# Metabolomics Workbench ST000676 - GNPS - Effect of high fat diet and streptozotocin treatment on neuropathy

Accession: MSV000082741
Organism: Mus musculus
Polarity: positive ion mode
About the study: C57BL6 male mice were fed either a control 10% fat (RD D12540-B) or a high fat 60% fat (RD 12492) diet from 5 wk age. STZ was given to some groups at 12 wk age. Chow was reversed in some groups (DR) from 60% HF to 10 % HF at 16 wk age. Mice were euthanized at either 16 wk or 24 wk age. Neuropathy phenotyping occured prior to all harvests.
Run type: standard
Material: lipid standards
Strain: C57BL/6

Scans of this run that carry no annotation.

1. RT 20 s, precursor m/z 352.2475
59.061 0.05; 74.095 1.00; 279.081 0.11; 335.201 0.06

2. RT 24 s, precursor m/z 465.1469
104.992 0.05; 186.995 0.17; 219.081 0.05; 301.142 1.00; 383.090 0.03; 465.149 0.17

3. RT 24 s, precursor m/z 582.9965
104.992 0.06; 172.979 0.02; 186.993 0.38; 254.979 0.24; 268.997 0.80; 269.031 0.08; 272.334 0.02; 314.986 0.03; 336.997 0.04; 344.979 0.03; 350.999 0.04; 418.988 0.55; 419.018 0.07; 419.073 0.05; 433.007 0.26; 433.035 0.04; 462.984 0.07; 500.999 0.62; 514.990 0.08; 515.012 0.14; 522.982 0.19; 583.001 1.00

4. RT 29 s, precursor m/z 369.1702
59.068 0.09; 62.985 0.07; 88.110 0.48; 89.116 0.35; 101.058 0.12; 105.071 0.61; 119.046 0.10; 128.955 0.57; 181.082 0.12; 204.994 0.04; 236.939 0.09; 266.983 0.10; 277.193 0.15; 280.953 0.10; 286.944 0.45; 287.170 0.30; 301.128 0.22; 301.141 1.00; 308.936 0.05; 308.959 0.31; 324.239 0.16; 327.068 0.05; 327.091 0.58; 327.202 0.16; 334.290 0.11; 351.196 0.50; 352.237 0.06

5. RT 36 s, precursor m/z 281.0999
121.028 0.03; 122.029 0.04; 139.042 0.03; 147.067 0.02; 149.024 0.52; 150.026 0.77; 151.028 1.00; 205.089 0.11; 206.091 0.13; 207.091 0.21; 223.133 0.04; 263.166 0.10; 281.103 0.05

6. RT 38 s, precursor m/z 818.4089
119.086 0.08; 135.080 0.04; 281.129 0.02; 281.142 0.04; 387.184 0.26; 404.205 0.15; 415.211 1.00; 432.242 0.51; 818.412 0.43

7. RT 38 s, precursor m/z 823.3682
409.164 0.28; 437.195 1.00; 823.367 0.46

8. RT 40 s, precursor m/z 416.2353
88.113 0.04; 107.088 0.03; 117.071 0.02; 119.085 1.00; 120.089 0.60; 133.063 0.02; 134.065 0.03; 135.080 0.10; 136.083 0.07; 281.135 0.02; 282.139 0.03; 296.124 0.02; 398.205 0.03; 399.244 0.05; 399.299 0.02

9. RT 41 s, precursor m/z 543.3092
70.067 0.03; 87.052 0.11; 87.059 0.06; 129.102 0.99; 437.194 0.38; 483.111 0.05; 508.382 0.11; 525.887 0.14; 543.301 1.00

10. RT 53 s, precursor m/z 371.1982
59.064 0.45; 129.059 0.10; 147.060 0.01; 147.068 0.04; 193.089 0.03; 209.069 0.02; 241.182 0.02; 259.196 0.04; 268.969 0.12; 310.906 0.02; 326.929 0.03; 326.960 0.06; 356.221 0.06; 371.197 1.00

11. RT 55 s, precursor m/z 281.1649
93.034 0.02; 121.027 0.04; 122.033 0.03; 123.034 0.02; 149.023 0.60; 150.027 0.83; 151.028 1.00; 203.063 0.02; 205.086 0.05; 206.089 0.09; 207.091 0.21; 265.024 0.04; 281.164 0.38

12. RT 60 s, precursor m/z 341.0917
59.062 0.02; 88.111 0.01; 91.049 0.02; 152.065 0.05; 158.994 0.02; 165.069 0.06; 167.091 0.04; 185.097 0.01; 187.147 0.02; 214.952 0.07; 218.917 0.01; 228.096 0.07; 229.036 0.08; 236.933 0.01; 267.224 0.02; 281.135 0.03; 281.243 0.01; 296.951 0.04; 297.006 0.04; 301.141 0.04; 323.146 0.05; 341.095 1.00

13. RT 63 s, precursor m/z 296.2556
121.029 0.03; 149.023 1.00; 205.085 0.19; 279.159 0.22; 296.257 0.29

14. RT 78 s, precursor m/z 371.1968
59.063 0.83; 59.084 0.02; 73.047 0.10; 129.053 0.32; 166.944 0.06; 197.098 0.14; 266.985 0.04; 267.003 0.22; 268.966 0.18; 268.981 0.30; 310.934 0.09; 311.005 0.07; 353.292 0.07; 354.338 0.02; 355.067 0.32; 355.085 0.11; 371.199 1.00

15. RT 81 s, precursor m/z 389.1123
59.061 0.03; 111.090 0.08; 129.055 0.02; 133.013 0.02; 149.045 0.26; 167.055 0.09; 191.000 0.05; 207.033 1.00; 209.012 0.03; 223.064 0.98; 225.041 0.06; 248.990 0.04; 263.017 0.04; 265.018 0.10; 266.995 0.12; 279.166 0.02; 281.052 0.87; 297.082 0.48; 345.025 0.08; 355.070 0.13; 371.105 0.06; 372.232 0.07; 372.319 0.07; 389.114 0.27

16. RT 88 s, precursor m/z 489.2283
59.061 0.02; 105.069 0.27; 119.048 0.02; 119.060 0.01; 293.097 0.03; 325.036 0.04; 369.165 0.09; 392.350 0.08; 426.983 0.02; 428.888 0.08; 429.047 0.06; 444.914 0.06; 472.284 0.02; 489.228 1.00

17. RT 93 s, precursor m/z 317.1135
59.062 0.02; 88.112 0.02; 93.068 0.02; 98.976 0.07; 100.045 0.01; 112.923 0.02; 128.951 0.02; 154.933 0.02; 194.919 0.01; 196.937 0.08; 197.081 0.02; 210.990 0.01; 214.956 0.02; 214.979 0.01; 256.964 0.53; 257.063 0.01; 257.108 0.02; 257.228 0.04; 257.974 0.01; 261.123 0.01; 264.131 0.01; 274.972 0.01; 282.248 0.06; 298.949 0.04; 299.248 0.02; 300.225 0.06; 300.281 0.02; 317.115 1.00

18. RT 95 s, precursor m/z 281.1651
121.025 0.05; 122.035 0.03; 123.034 0.05; 149.023 0.62; 150.026 0.81; 151.028 1.00; 205.080 0.03; 206.087 0.13; 207.092 0.20; 281.167 0.41

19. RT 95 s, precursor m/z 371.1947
59.064 0.80; 85.101 0.05; 227.124 0.20; 228.125 0.31; 228.148 0.18; 268.985 0.14; 293.024 0.10; 371.196 1.00

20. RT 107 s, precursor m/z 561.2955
59.062 0.07; 283.142 0.03; 283.220 0.06; 439.032 0.02; 460.167 0.01; 472.988 0.04; 503.334 0.06; 516.929 0.03; 520.198 0.01; 532.320 0.03; 544.386 0.04; 561.297 1.00

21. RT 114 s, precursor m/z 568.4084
184.073 0.11; 492.345 0.05; 510.356 1.00; 568.408 0.18

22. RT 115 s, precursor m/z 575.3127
59.063 0.05; 149.022 0.08; 150.029 0.03; 205.087 0.05; 206.088 0.03; 279.158 0.12; 280.164 0.12; 297.129 0.01; 297.241 0.02; 451.232 0.01; 452.219 0.01; 474.268 0.01; 493.358 0.01; 532.345 0.02; 532.375 0.01; 533.331 0.01; 533.358 0.02; 575.312 1.00

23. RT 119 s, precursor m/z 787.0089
473.263 0.22; 532.337 1.00; 533.351 0.03; 787.014 0.36

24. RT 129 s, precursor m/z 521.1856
59.062 0.33; 88.109 0.05; 175.120 0.03; 335.122 0.03; 354.910 0.08; 372.886 0.01; 398.884 0.09; 416.979 0.06; 460.864 0.05; 476.837 0.03; 502.846 0.02; 502.871 0.05; 503.347 0.03; 510.344 0.17; 521.178 1.00

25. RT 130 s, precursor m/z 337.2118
59.063 1.00; 59.091 0.02; 279.099 0.05; 337.213 0.79

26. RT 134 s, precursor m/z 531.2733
59.063 0.09; 119.086 0.93; 133.062 0.11; 253.111 0.12; 253.138 0.24; 253.162 0.18; 261.126 0.06; 263.124 0.31; 401.168 0.08; 411.126 0.08; 411.172 0.31; 426.951 0.08; 468.962 0.25; 469.002 0.25; 469.090 0.33; 470.983 1.00; 471.145 0.17

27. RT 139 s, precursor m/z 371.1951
59.062 1.00; 71.088 0.05; 111.042 0.04; 128.954 0.02; 129.057 0.41; 147.062 0.02; 241.166 0.03; 268.979 0.27; 354.209 0.08; 354.355 0.08; 355.217 0.08

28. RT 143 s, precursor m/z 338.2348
59.062 1.00; 59.083 0.02; 60.066 0.16; 60.082 0.16; 149.023 0.09; 211.903 0.02; 256.966 0.02; 279.082 0.05; 279.146 0.02; 279.169 0.03; 280.174 0.08; 296.966 0.03

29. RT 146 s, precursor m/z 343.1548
59.063 0.02; 163.076 0.10; 163.083 0.04; 301.137 0.18; 302.144 1.00; 325.219 0.03; 325.284 0.05; 326.276 0.03; 327.069 0.03

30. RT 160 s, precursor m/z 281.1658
94.043 0.02; 121.029 0.05; 122.035 0.03; 123.040 0.03; 149.023 0.60; 150.026 0.80; 151.028 1.00; 205.083 0.08; 206.088 0.08; 207.090 0.21; 281.163 0.31

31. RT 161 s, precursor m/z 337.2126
59.062 1.00; 201.046 0.02; 279.094 0.03; 337.213 0.64

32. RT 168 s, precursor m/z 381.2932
60.082 0.01; 88.118 0.01; 102.128 0.27; 103.084 0.03; 103.131 0.11; 149.022 0.02; 150.025 0.01; 172.944 0.03; 214.949 0.01; 214.993 0.02; 215.029 0.01; 251.047 0.01; 252.048 0.02; 260.965 0.02; 275.046 0.01; 280.101 0.02; 304.905 0.01; 320.977 0.01; 346.185 0.01; 364.319 0.01; 381.299 1.00

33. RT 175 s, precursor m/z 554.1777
207.032 0.07; 223.063 0.20; 266.999 0.14; 281.051 0.16; 297.083 0.05; 341.018 0.02; 355.069 0.56; 371.101 1.00; 445.120 0.03; 519.139 0.05; 537.150 0.10; 554.177 0.33

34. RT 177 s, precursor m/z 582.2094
297.087 0.05; 301.131 0.04; 302.147 0.01; 302.162 0.05; 303.145 0.13; 304.152 0.08; 371.100 0.02; 522.151 0.07; 582.213 1.00

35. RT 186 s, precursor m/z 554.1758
207.031 0.06; 223.065 0.21; 266.998 0.13; 281.050 0.17; 297.084 0.05; 341.017 0.03; 355.071 0.59; 371.101 1.00; 494.248 0.03; 519.133 0.02; 537.153 0.11; 537.180 0.03; 554.176 0.37

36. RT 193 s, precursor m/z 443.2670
112.990 0.02; 309.209 0.66; 327.246 0.02; 383.244 0.13; 383.263 0.05; 425.245 0.04; 443.268 1.00

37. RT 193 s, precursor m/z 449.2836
59.063 0.39; 104.993 0.07; 171.149 0.02; 315.213 0.02; 367.283 1.00; 389.266 0.27

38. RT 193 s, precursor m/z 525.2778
213.002 0.04; 367.278 0.02; 391.214 0.13; 405.226 0.03; 463.761 0.03; 465.250 1.00; 525.272 0.49

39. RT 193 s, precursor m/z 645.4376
301.141 1.00; 367.282 0.13; 645.436 0.32

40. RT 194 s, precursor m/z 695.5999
309.227 0.03; 350.302 0.03; 351.308 1.00; 580.539 0.56; 695.600 0.43

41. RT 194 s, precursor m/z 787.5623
309.211 0.17; 383.241 0.06; 401.257 0.04; 443.267 0.71; 475.290 0.01; 635.501 0.07; 653.500 0.06; 727.538 0.28; 787.562 1.00

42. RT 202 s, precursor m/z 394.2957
59.066 0.01; 71.091 0.01; 116.144 0.01; 149.023 0.08; 150.027 0.11; 151.027 0.14; 152.029 0.05; 167.032 0.01; 168.036 0.02; 169.041 0.02; 170.041 0.02; 195.125 0.02; 229.929 0.01; 281.165 0.01; 282.171 0.02; 377.329 0.06; 394.300 1.00

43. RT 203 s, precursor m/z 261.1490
98.968 0.21; 98.976 0.36; 99.977 0.73; 140.000 0.62; 140.999 0.25; 201.020 0.30; 261.150 1.00

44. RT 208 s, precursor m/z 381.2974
60.084 0.02; 102.128 0.23; 103.084 0.03; 103.131 0.13; 112.922 0.01; 149.018 0.02; 150.034 0.01; 154.934 0.01; 172.941 0.02; 216.964 0.02; 260.918 0.01; 260.926 0.02; 260.956 0.01; 260.986 0.02; 277.021 0.01; 339.978 0.02; 363.311 0.02; 381.297 1.00

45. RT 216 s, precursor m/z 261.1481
59.061 0.04; 81.076 0.02; 98.975 1.00; 99.977 0.28; 140.000 0.28; 140.998 0.06; 141.009 0.05; 152.101 0.22; 158.994 0.28; 159.033 0.19; 159.997 0.24; 160.006 0.06; 160.033 0.56; 200.017 0.18; 201.092 0.11; 220.062 0.15; 226.149 0.27; 244.149 0.16

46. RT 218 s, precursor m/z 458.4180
88.113 0.87; 121.071 0.02; 141.166 0.04; 153.016 0.02; 155.031 0.06; 165.092 0.03; 171.030 0.03; 173.039 0.04; 174.045 0.02; 211.216 0.03; 247.202 0.02; 285.168 0.04; 286.169 0.03; 315.181 0.31; 381.340 0.03; 398.295 0.25; 423.338 0.11; 441.281 0.05; 441.318 0.31; 441.337 0.10; 458.419 1.00

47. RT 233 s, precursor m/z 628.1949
207.032 0.06; 223.064 0.22; 241.073 0.04; 266.999 0.16; 281.051 0.16; 297.083 0.07; 341.018 0.15; 355.070 0.81; 371.102 1.00; 389.115 0.02; 429.089 0.14; 445.121 0.28; 593.158 0.09; 611.169 0.07; 628.196 0.90

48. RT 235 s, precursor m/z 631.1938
223.063 0.09; 224.067 0.05; 268.001 0.04; 268.998 0.07; 281.052 0.06; 282.052 0.04; 283.045 0.04; 284.049 0.04; 341.018 0.04; 342.017 0.05; 343.019 0.07; 344.014 0.04; 355.069 0.11; 356.071 0.22; 357.068 0.28; 358.069 0.30; 371.102 0.10; 372.105 0.30; 373.098 0.35; 374.100 0.42; 432.091 0.13; 446.123 0.05; 447.121 0.09; 448.119 0.16; 580.128 0.04; 596.153 0.10; 614.174 0.08; 631.194 1.00

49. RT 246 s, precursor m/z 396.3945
59.063 0.72; 118.045 0.03; 118.088 0.02; 118.120 0.09; 261.047 0.02; 284.169 0.04; 338.216 0.03; 351.345 0.04; 378.146 0.03; 378.212 0.03; 378.274 0.04; 379.371 0.07; 396.397 1.00

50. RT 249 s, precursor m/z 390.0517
129.056 0.17; 147.065 0.04; 149.023 0.86; 167.031 0.26; 260.196 0.18; 279.163 0.19; 311.292 0.07; 349.069 0.24; 355.066 0.07; 355.293 0.21; 355.322 0.07; 372.325 0.71; 373.308 0.14; 373.330 1.00

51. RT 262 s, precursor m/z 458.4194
88.113 1.00; 111.123 0.03; 127.109 0.03; 133.083 0.05; 153.018 0.11; 165.088 0.03; 173.044 0.05; 209.113 0.06; 225.218 0.07; 241.013 0.06; 247.203 0.06; 291.245 0.03; 315.179 0.42; 324.228 0.04; 397.291 0.05; 398.297 0.44; 400.267 0.04; 417.287 0.07; 423.310 0.04; 423.329 0.06; 423.353 0.11; 441.286 0.08; 441.325 0.61; 441.356 0.04; 441.398 0.06; 441.418 0.11; 449.804 0.04; 458.418 1.00
